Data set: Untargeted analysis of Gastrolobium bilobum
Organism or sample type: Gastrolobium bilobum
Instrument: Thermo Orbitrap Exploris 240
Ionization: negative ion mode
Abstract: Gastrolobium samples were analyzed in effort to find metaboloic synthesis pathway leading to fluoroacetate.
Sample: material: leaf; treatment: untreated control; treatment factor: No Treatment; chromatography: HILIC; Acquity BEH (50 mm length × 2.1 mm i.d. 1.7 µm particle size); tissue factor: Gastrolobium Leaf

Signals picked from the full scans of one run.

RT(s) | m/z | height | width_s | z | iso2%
22 | 415.1974 | 2.7e5 | 2 | 1 | -
22 | 432.1873 | 3.6e5 | 2 | 1 | -
22 | 71.0138 | 2.6e5 | 1 | - | -
22 | 167.8367 | 1.0e5 | 7 | - | -
22 | 231.9375 | 7.0e4 | 1 | - | -
22 | 191.0561 | 5.9e4 | 6 | - | -
22 | 132.8679 | 2.8e5 | 5 | - | -
22 | 169.8340 | 1.2e5 | 7 | - | -
22 | 136.8630 | 1.0e5 | 5 | - | -
22 | 201.0768 | 4.9e4 | 7 | - | -
22 | 166.0509 | 2.6e5 | 4 | 1 | -
22 | 227.0590 | 6.2e4 | 2 | - | -
22 | 483.1846 | 4.9e4 | 3 | - | -
23 | 439.1609 | 1.2e5 | 2 | 1 | -
23 | 68.0142 | 5.5e4 | 6 | - | -
23 | 502.1567 | 1.2e5 | 2 | - | -
23 | 155.8742 | 8.0e4 | 5 | - | -
23 | 147.0299 | 4.7e4 | 2 | - | -
23 | 424.1359 | 1.3e5 | 2 | - | -
23 | 230.0282 | 1.0e5 | 2 | - | -
23 | 261.0227 | 8.6e4 | 2 | - | -
23 | 101.0608 | 8.2e4 | 2 | - | -
23 | 436.2088 | 5.9e4 | 2 | - | -
23 | 423.1607 | 5.4e4 | 2 | - | -
23 | 501.1972 | 4.6e4 | 2 | - | -
23 | 275.9060 | 7.6e4 | 8 | - | -
23 | 326.9033 | 5.9e4 | 8 | - | -
23 | 119.9470 | 5.7e4 | 4 | - | -
23 | 499.1797 | 1.8e5 | 2 | 1 | -
23 | 407.1841 | 1.6e5 | 2 | 1 | 37
23 | 193.0354 | 1.1e5 | 2 | - | -
23 | 531.2449 | 5.5e4 | 2 | - | -
23 | 421.1646 | 1.7e5 | 2 | 1 | -
23 | 485.2005 | 1.5e5 | 2 | 1 | -
23 | 210.0255 | 1.2e5 | 4 | - | -
23 | 469.1711 | 9.3e4 | 1 | - | -
23 | 532.1672 | 6.1e4 | 1 | - | -
23 | 79.0176 | 5.3e4 | 3 | - | -
23 | 183.0065 | 5.2e4 | 2 | - | -
23 | 517.2660 | 4.6e4 | 2 | - | -
23 | 134.8652 | 2.1e5 | 5 | - | -
23 | 129.0194 | 6.8e4 | 2 | - | -
23 | 346.0780 | 6.7e4 | 2 | - | -
23 | 244.9757 | 6.5e4 | 2 | - | -
23 | 191.9319 | 5.8e4 | 1 | - | -
24 | 315.8334 | 4.7e4 | 2 | - | -
24 | 129.9758 | 1.3e5 | 6 | - | -
24 | 175.9812 | 9.7e4 | 8 | - | -
24 | 199.9814 | 5.7e4 | 2 | - | -
24 | 393.1322 | 7.4e4 | 1 | - | -
24 | 471.1487 | 7.0e4 | 1 | - | -
24 | 403.1609 | 2.0e5 | 1 | - | -
24 | 396.1511 | 5.9e4 | 2 | - | -
24 | 307.1035 | 4.6e4 | 1 | - | -
24 | 185.8656 | 1.2e5 | 4 | - | -
24 | 319.1665 | 5.9e4 | 1 | - | -
24 | 289.1042 | 5.7e4 | 2 | - | -
24 | 174.0408 | 5.6e4 | 2 | - | -
24 | 143.0350 | 4.7e4 | 1 | - | -
24 | 161.0456 | 4.5e4 | 1 | - | -
24 | 187.0612 | 6.4e4 | 3 | - | -
24 | 363.1050 | 5.8e4 | 1 | - | -
24 | 173.0456 | 5.7e4 | 2 | - | -
24 | 171.0664 | 5.0e4 | 1 | - | -
24 | 346.1144 | 1.4e5 | 1 | - | -
24 | 249.1530 | 9.4e4 | 1 | - | -
24 | 141.8681 | 7.9e4 | 4 | - | -
24 | 143.8653 | 4.9e4 | 3 | - | -
24 | 265.8772 | 4.5e4 | 4 | - | -
24 | 207.0663 | 4.4e4 | 1 | - | -
25 | 255.8222 | 5.6e5 | 1 | - | -
25 | 257.8192 | 4.9e5 | 1 | - | -
25 | 259.8160 | 2.2e5 | 1 | - | -
25 | 197.8079 | 2.1e5 | 1 | - | -
25 | 194.8557 | 1.5e5 | 1 | - | -
25 | 196.8532 | 1.3e5 | 1 | - | -
25 | 199.8051 | 1.1e5 | 1 | - | -
25 | 258.8191 | 6.3e4 | 1 | - | -
25 | 377.1819 | 5.8e4 | 2 | - | -
25 | 198.8505 | 4.9e4 | 1 | - | -
25 | 186.8976 | 3.0e5 | 2 | - | -
25 | 213.8835 | 2.1e5 | 1 | - | -
25 | 287.0885 | 1.5e5 | 1 | - | -
25 | 299.8662 | 1.3e5 | 1 | - | -
25 | 163.0401 | 1.2e5 | 2 | - | -
25 | 292.8962 | 1.2e5 | 2 | - | -
25 | 188.8948 | 1.0e5 | 1 | - | -
25 | 66.0098 | 8.6e4 | 1 | - | -
25 | 180.9190 | 4.8e4 | 1 | - | -
25 | 212.8847 | 3.8e5 | 5 | - | -
25 | 222.8298 | 1.9e5 | 2 | - | -
25 | 168.8871 | 1.9e5 | 7 | - | -
25 | 382.1620 | 1.3e5 | 2 | - | -
25 | 394.1721 | 9.8e4 | 4 | - | -
25 | 226.8241 | 6.6e4 | 1 | - | -
25 | 231.0373 | 2.3e5 | 1 | - | -
25 | 224.8270 | 1.7e5 | 5 | - | -
25 | 208.0324 | 7.1e4 | 1 | - | -
25 | 182.0459 | 6.1e4 | 2 | - | -
25 | 170.8842 | 5.5e4 | 1 | - | -
25 | 355.8205 | 5.0e4 | 1 | - | -
25 | 426.1155 | 3.9e5 | 2 | - | -
25 | 363.1199 | 2.3e5 | 4 | 1 | -
25 | 319.8888 | 1.3e5 | 6 | - | -
25 | 122.8944 | 4.7e4 | 2 | - | -
25 | 168.0415 | 2.5e5 | 1 | - | -
25 | 227.0602 | 9.3e4 | 2 | - | -
25 | 411.1189 | 6.8e4 | 5 | - | -
25 | 60.4749 | 6.2e4 | 2 | - | -
25 | 316.7391 | 4.4e4 | 5 | - | -
26 | 103.9208 | 1.1e5 | 3 | - | -
26 | 163.9288 | 7.6e4 | 7 | - | -
26 | 370.1255 | 5.8e4 | 1 | - | -
26 | 410.1663 | 4.6e4 | 2 | - | -
26 | 247.9175 | 2.6e5 | 6 | - | -
26 | 389.0636 | 1.8e5 | 6 | - | -
26 | 149.9135 | 1.7e5 | 5 | - | -
26 | 282.9022 | 1.4e5 | 2 | - | -
26 | 269.9065 | 7.7e4 | 6 | - | -
26 | 303.0834 | 6.7e4 | 2 | - | -
26 | 226.8694 | 4.9e4 | 1 | - | -
26 | 315.9304 | 3.9e5 | 5 | - | -
26 | 276.8679 | 2.6e5 | 5 | - | -
26 | 382.8395 | 1.3e5 | 5 | - | -
26 | 169.0215 | 1.3e5 | 5 | - | -
26 | 337.8788 | 1.1e5 | 5 | - | -
26 | 258.9018 | 6.4e4 | 2 | - | -
26 | 246.8951 | 3.4e5 | 5 | - | -
26 | 438.2347 | 1.5e5 | 2 | - | -
26 | 303.8867 | 1.5e5 | 3 | - | -
26 | 159.8868 | 1.3e5 | 5 | - | -
26 | 427.1188 | 1.3e5 | 2 | - | -
26 | 278.8649 | 1.2e5 | 2 | - | -
26 | 193.9108 | 1.1e5 | 6 | - | -
26 | 115.9207 | 1.0e5 | 13 | - | -
26 | 50.0223 | 9.8e4 | 1 | - | -
26 | 204.9320 | 8.6e4 | 7 | - | -
26 | 365.8493 | 8.2e4 | 2 | - | -
26 | 231.8832 | 7.8e4 | 3 | - | -
26 | 387.8435 | 6.6e4 | 6 | - | -
26 | 165.8945 | 6.0e4 | 4 | - | -
26 | 103.9186 | 5.7e4 | 2 | - | -
26 | 253.8431 | 4.4e4 | 1 | - | -
26 | 251.8458 | 2.3e5 | 4 | - | -
26 | 286.8966 | 2.0e5 | 2 | - | -
26 | 273.8835 | 1.9e5 | 3 | - | -
26 | 334.8836 | 1.1e5 | 1 | - | -
26 | 233.8786 | 8.7e4 | 5 | - | -
26 | 237.0365 | 8.6e4 | 2 | - | -
26 | 220.9271 | 7.3e4 | 2 | - | -
26 | 338.8756 | 6.5e4 | 2 | - | -
26 | 260.8973 | 6.0e4 | 5 | - | -
26 | 135.8949 | 5.9e4 | 5 | - | -
26 | 121.0296 | 5.3e4 | 1 | - | -
26 | 249.8918 | 3.1e5 | 6 | - | -
26 | 283.9890 | 8.8e4 | 3 | - | -
26 | 425.1350 | 6.8e4 | 3 | - | -
26 | 177.9084 | 5.2e4 | 2 | - | -
27 | 63.9926 | 2.2e5 | 6 | - | -
27 | 259.8776 | 1.9e5 | 5 | - | -
27 | 194.9058 | 1.7e5 | 6 | - | -
27 | 434.2114 | 1.5e5 | 1 | - | -
27 | 227.0603 | 1.0e5 | 1 | - | -
27 | 244.9037 | 8.4e4 | 3 | - | -
27 | 164.9380 | 8.3e4 | 6 | - | -
27 | 261.8745 | 7.9e4 | 3 | - | -
27 | 226.8241 | 7.6e4 | 3 | - | -
27 | 136.8917 | 1.5e5 | 6 | - | -
27 | 243.8828 | 1.4e5 | 5 | - | -
27 | 50.0224 | 1.4e5 | 1 | - | -
27 | 224.8712 | 1.2e5 | 5 | - | -
27 | 290.0703 | 1.0e5 | 4 | - | -
27 | 191.0199 | 7.1e4 | 2 | - | -
27 | 60.4751 | 6.8e4 | 2 | - | -
27 | 307.8647 | 5.7e4 | 1 | - | -
27 | 236.9527 | 5.5e4 | 4 | - | -
27 | 288.9114 | 2.2e5 | 6 | - | -
27 | 284.8381 | 1.8e5 | 6 | - | -
27 | 332.8952 | 1.3e5 | 6 | - | -
27 | 378.1408 | 8.7e4 | 2 | - | -
27 | 310.8603 | 5.9e4 | 2 | - | -
27 | 433.2080 | 5.5e5 | 2 | - | -
27 | 249.8488 | 3.0e5 | 6 | - | -
27 | 232.8587 | 1.0e5 | 6 | - | -
27 | 184.0324 | 8.6e4 | 6 | - | -
27 | 382.1353 | 8.3e4 | 2 | - | -
27 | 252.9162 | 6.6e4 | 6 | - | -
27 | 263.0158 | 2.0e5 | 7 | - | -
27 | 62.9854 | 1.4e5 | 3 | - | -
27 | 228.9047 | 9.3e4 | 6 | - | -
27 | 188.8947 | 7.5e4 | 4 | - | -
27 | 282.8410 | 2.3e5 | 6 | - | -
27 | 405.0375 | 1.1e5 | 2 | - | -
27 | 209.9491 | 8.7e4 | 5 | - | -
27 | 352.9923 | 7.6e4 | 6 | - | -
27 | 397.1546 | 7.4e4 | 2 | - | -
27 | 474.0404 | 6.0e4 | 1 | - | -
27 | 304.0869 | 4.9e5 | 6 | - | -
27 | 263.8901 | 1.7e5 | 7 | - | -
27 | 202.9288 | 6.3e4 | 6 | - | -
27 | 68.0142 | 5.9e4 | 2 | - | -
28 | 379.1610 | 1.4e5 | 2 | - | -
28 | 294.0467 | 1.2e5 | 2 | - | -
28 | 197.9065 | 9.2e4 | 6 | - | -
28 | 98.9392 | 6.2e4 | 3 | - | -
28 | 396.1511 | 4.2e5 | 2 | - | -
28 | 188.9041 | 6.7e4 | 3 | - | -
28 | 60.4751 | 6.0e4 | 2 | - | -
28 | 101.9415 | 5.1e4 | 2 | - | -
28 | 225.9353 | 4.9e4 | 1 | - | -
28 | 186.9058 | 1.6e5 | 4 | - | -
28 | 170.8842 | 6.2e4 | 5 | - | -
28 | 237.8864 | 1.4e5 | 3 | - | -
28 | 348.8693 | 6.9e4 | 5 | - | -
28 | 233.9297 | 6.8e4 | 2 | - | -
28 | 368.8577 | 5.1e4 | 4 | - | -
28 | 249.9222 | 1.8e5 | 6 | - | -
28 | 162.9138 | 1.6e5 | 6 | - | -
28 | 368.9663 | 1.0e5 | 6 | - | -
28 | 290.9084 | 9.9e4 | 6 | - | -
28 | 266.9123 | 8.1e4 | 5 | - | -
28 | 153.8686 | 7.4e4 | 4 | - | -
28 | 187.0611 | 7.0e4 | 2 | - | -
28 | 199.8052 | 5.4e4 | 1 | - | -
28 | 227.0552 | 1.2e5 | 2 | - | -
28 | 326.1095 | 1.1e5 | 1 | - | -
28 | 243.8866 | 8.9e4 | 5 | - | -
28 | 403.1606 | 5.4e4 | 1 | - | -
28 | 103.9208 | 1.1e5 | 2 | - | -
28 | 191.0560 | 4.5e4 | 1 | - | -
29 | 201.0769 | 6.9e4 | 4 | - | -
29 | 119.9075 | 6.2e4 | 2 | - | -
29 | 148.9702 | 7.5e4 | 6 | - | -
29 | 237.0363 | 7.1e4 | 2 | - | -
29 | 510.1121 | 5.7e4 | 1 | - | -
29 | 79.0176 | 5.0e4 | 1 | - | -
29 | 93.0079 | 4.8e5 | 16 | - | -
29 | 120.0316 | 1.6e5 | 5 | - | -
29 | 278.0680 | 1.1e5 | 2 | - | -
29 | 159.9191 | 9.8e4 | 5 | - | -
29 | 365.8494 | 8.1e4 | 4 | - | -
29 | 338.8753 | 6.3e4 | 1 | - | -
29 | 369.8714 | 6.1e4 | 1 | - | -
29 | 220.9271 | 5.6e4 | 1 | - | -
29 | 195.8552 | 7.0e4 | 5 | - | -
29 | 177.9084 | 6.0e4 | 3 | - | -
29 | 294.8967 | 4.6e4 | 2 | - | -
29 | 226.9092 | 2.1e5 | 7 | - | -
29 | 392.1563 | 1.4e5 | 2 | - | -
29 | 246.9274 | 1.1e5 | 6 | - | -
29 | 261.8746 | 6.7e4 | 2 | - | -
29 | 311.8570 | 2.4e5 | 5 | - | -
29 | 231.8832 | 8.3e4 | 1 | - | -
29 | 247.8992 | 1.2e5 | 6 | - | -
29 | 222.8741 | 1.1e5 | 6 | - | -
29 | 480.2450 | 9.8e4 | 3 | - | -
29 | 241.9198 | 6.7e4 | 1 | - | -
30 | 234.8556 | 8.7e4 | 6 | - | -
30 | 283.9888 | 5.9e4 | 2 | - | -
30 | 248.9136 | 4.9e4 | 2 | - | -
30 | 223.8723 | 5.1e5 | 6 | - | -
30 | 375.1662 | 7.5e4 | 3 | - | -
30 | 304.0779 | 1.8e5 | 1 | - | -
30 | 434.2114 | 1.5e5 | 2 | - | -
30 | 225.8700 | 1.3e5 | 7 | - | -
30 | 442.1104 | 7.5e4 | 2 | - | -
30 | 182.9194 | 6.9e4 | 1 | - | -
30 | 319.0784 | 6.8e4 | 3 | - | -
30 | 191.0198 | 6.2e4 | 3 | - | -
30 | 50.0224 | 1.5e5 | 2 | - | -
30 | 316.9211 | 1.2e5 | 6 | - | -
30 | 227.0609 | 1.0e5 | 1 | - | -
30 | 377.1817 | 1.0e5 | 5 | - | -
30 | 278.8650 | 8.8e4 | 1 | - | -
30 | 246.8645 | 8.3e4 | 1 | - | -
30 | 402.8383 | 5.9e4 | 2 | - | -
30 | 231.9429 | 4.9e5 | 6 | - | -
30 | 134.8946 | 3.7e5 | 6 | - | -
30 | 385.8479 | 1.6e5 | 6 | - | -
30 | 211.9213 | 4.9e4 | 2 | - | -
30 | 256.0829 | 1.4e5 | 3 | - | -
30 | 163.8974 | 1.2e5 | 6 | - | -
30 | 394.1719 | 9.5e4 | 2 | - | -
30 | 287.0883 | 5.8e4 | 2 | - | -
30 | 102.9319 | 5.7e4 | 4 | - | -
30 | 119.9075 | 4.7e4 | 3 | - | -
30 | 426.1156 | 1.7e5 | 2 | - | -
30 | 135.8948 | 5.5e4 | 1 | - | -
30 | 91.0243 | 5.1e4 | 4 | - | -
31 | 261.8924 | 1.9e5 | 2 | - | -
31 | 201.9062 | 9.6e4 | 5 | - | -
31 | 227.0572 | 9.1e4 | 1 | - | -
31 | 316.9095 | 8.8e4 | 10 | - | -
31 | 226.8241 | 8.1e4 | 1 | - | -
31 | 199.8503 | 5.1e4 | 2 | - | -
31 | 379.1146 | 4.9e4 | 3 | - | -
31 | 224.9088 | 5.1e5 | 7 | - | -
31 | 366.8572 | 1.1e5 | 1 | - | -
31 | 197.8522 | 1.1e5 | 2 | - | -
31 | 229.9010 | 1.0e5 | 5 | - | -
31 | 163.9288 | 7.2e4 | 4 | - | -
31 | 217.8787 | 6.9e4 | 1 | - | -
31 | 301.8633 | 5.8e4 | 1 | - | -
31 | 420.1512 | 2.0e5 | 3 | - | -
31 | 196.8531 | 1.4e5 | 1 | - | -
31 | 383.8474 | 7.9e4 | 2 | - | -
31 | 215.8805 | 1.9e5 | 7 | - | -
31 | 197.8080 | 1.6e5 | 1 | - | -
31 | 297.8692 | 1.6e5 | 1 | - | -
31 | 299.8662 | 1.6e5 | 1 | - | -
31 | 195.8109 | 1.4e5 | 1 | - | -
31 | 194.8557 | 1.4e5 | 2 | - | -
31 | 155.8657 | 6.5e4 | 2 | - | -
31 | 245.8748 | 4.4e4 | 5 | - | -
31 | 207.9186 | 3.6e5 | 15 | - | -
31 | 259.8161 | 1.7e5 | 1 | - | -
31 | 198.8506 | 9.6e4 | 1 | - | -
31 | 199.8052 | 9.6e4 | 1 | - | -
31 | 316.7393 | 5.9e4 | 1 | - | -
31 | 191.8551 | 1.5e5 | 3 | - | -
31 | 504.1725 | 9.0e4 | 2 | - | -
31 | 185.9112 | 4.5e4 | 1 | - | -
32 | 132.8679 | 1.8e5 | 12 | - | -
32 | 231.0809 | 8.0e4 | 3 | - | -
32 | 231.0372 | 5.8e4 | 2 | - | -
32 | 168.0666 | 5.5e4 | 3 | - | -
32 | 185.8657 | 7.6e4 | 4 | - | -
32 | 403.1614 | 7.9e4 | 2 | - | -
32 | 168.0414 | 7.1e4 | 3 | - | -
32 | 385.1141 | 4.7e5 | 2 | 1 | -
32 | 417.2130 | 1.8e5 | 2 | 1 | -
32 | 203.0497 | 1.6e5 | 2 | - | -
32 | 421.0910 | 7.4e4 | 1 | - | -
32 | 453.1012 | 4.4e4 | 1 | - | -
32 | 434.2025 | 2.8e5 | 2 | 1 | -
32 | 197.8898 | 1.3e5 | 7 | - | -
32 | 155.8742 | 5.6e4 | 9 | - | -
32 | 266.0453 | 4.8e4 | 1 | - | -
32 | 157.0506 | 1.3e5 | 2 | - | -
32 | 99.9258 | 8.8e4 | 3 | - | -
32 | 116.0353 | 7.1e4 | 2 | - | -
33 | 418.0992 | 4.6e5 | 2 | - | -
33 | 134.8652 | 1.3e5 | 20 | - | -
33 | 175.9812 | 9.7e4 | 6 | - | -
33 | 355.1036 | 3.0e5 | 2 | 1 | -
33 | 363.1047 | 9.5e4 | 2 | - | -
33 | 362.8754 | 4.7e4 | 19 | - | -
33 | 346.1144 | 8.6e4 | 1 | - | -
33 | 173.0455 | 7.3e4 | 3 | - | -
33 | 382.1354 | 6.6e4 | 3 | - | -
33 | 101.9414 | 6.0e4 | 4 | - | -
33 | 391.0804 | 5.8e4 | 2 | - | -
33 | 300.1089 | 1.4e5 | 2 | - | -
33 | 419.1025 | 9.0e4 | 2 | - | -
33 | 213.0768 | 4.4e4 | 5 | - | -
33 | 214.1085 | 7.9e4 | 3 | - | -
33 | 163.9857 | 4.9e4 | 8 | - | -
33 | 118.9925 | 2.2e5 | 11 | - | -
33 | 197.9632 | 1.5e5 | 20 | - | -
33 | 275.9061 | 7.5e4 | 6 | - | -
33 | 409.1506 | 5.2e4 | 4 | - | -
33 | 141.8681 | 4.7e4 | 6 | - | -
34 | 102.9488 | 8.4e4 | 25 | - | -
34 | 531.1176 | 4.8e4 | 3 | - | -
34 | 199.8868 | 5.2e4 | 4 | - | -
34 | 472.1462 | 5.1e4 | 3 | - | -
34 | 444.1698 | 5.1e4 | 2 | - | -
34 | 161.0456 | 9.5e4 | 8 | - | -
34 | 549.1766 | 7.5e4 | 2 | - | -
34 | 515.1537 | 4.4e4 | 4 | - | -
34 | 499.1797 | 4.2e5 | 3 | 1 | -
34 | 357.0980 | 1.2e5 | 3 | - | -
35 | 379.1975 | 5.8e4 | 2 | - | -
35 | 432.1958 | 4.0e5 | 4 | - | -
35 | 101.0244 | 8.7e4 | 2 | - | -
35 | 425.1764 | 8.6e4 | 7 | - | -
35 | 424.1643 | 4.8e4 | 3 | - | -
35 | 485.1116 | 4.6e4 | 2 | - | -
35 | 447.0933 | 1.1e5 | 3 | - | -
35 | 229.9524 | 5.9e4 | 2 | - | -
35 | 50.0224 | 5.9e4 | 3 | - | -
35 | 200.9497 | 8.9e4 | 2 | - | -
35 | 202.9649 | 4.8e4 | 2 | - | -
35 | 126.9050 | 5.6e4 | 7 | - | -
35 | 170.8710 | 6.4e4 | 5 | - | -
35 | 379.1612 | 1.4e5 | 3 | - | -
36 | 396.1512 | 1.9e5 | 3 | 1 | -
36 | 389.1354 | 9.8e4 | 5 | - | -
36 | 342.8774 | 4.4e4 | 7 | - | -
36 | 139.0038 | 6.3e4 | 1 | - | -
36 | 160.8420 | 2.0e5 | 8 | - | -
36 | 233.9296 | 1.8e5 | 27 | - | -
36 | 165.0226 | 8.2e4 | 16 | - | -
36 | 247.9630 | 1.2e5 | 2 | - | -
36 | 169.8340 | 1.1e5 | 8 | - | -
36 | 447.1338 | 9.8e4 | 3 | - | -
36 | 190.9653 | 8.8e4 | 2 | - | -
36 | 189.9316 | 8.2e4 | 9 | - | -
36 | 201.9575 | 7.9e4 | 2 | - | -
36 | 185.9625 | 7.7e4 | 2 | - | -
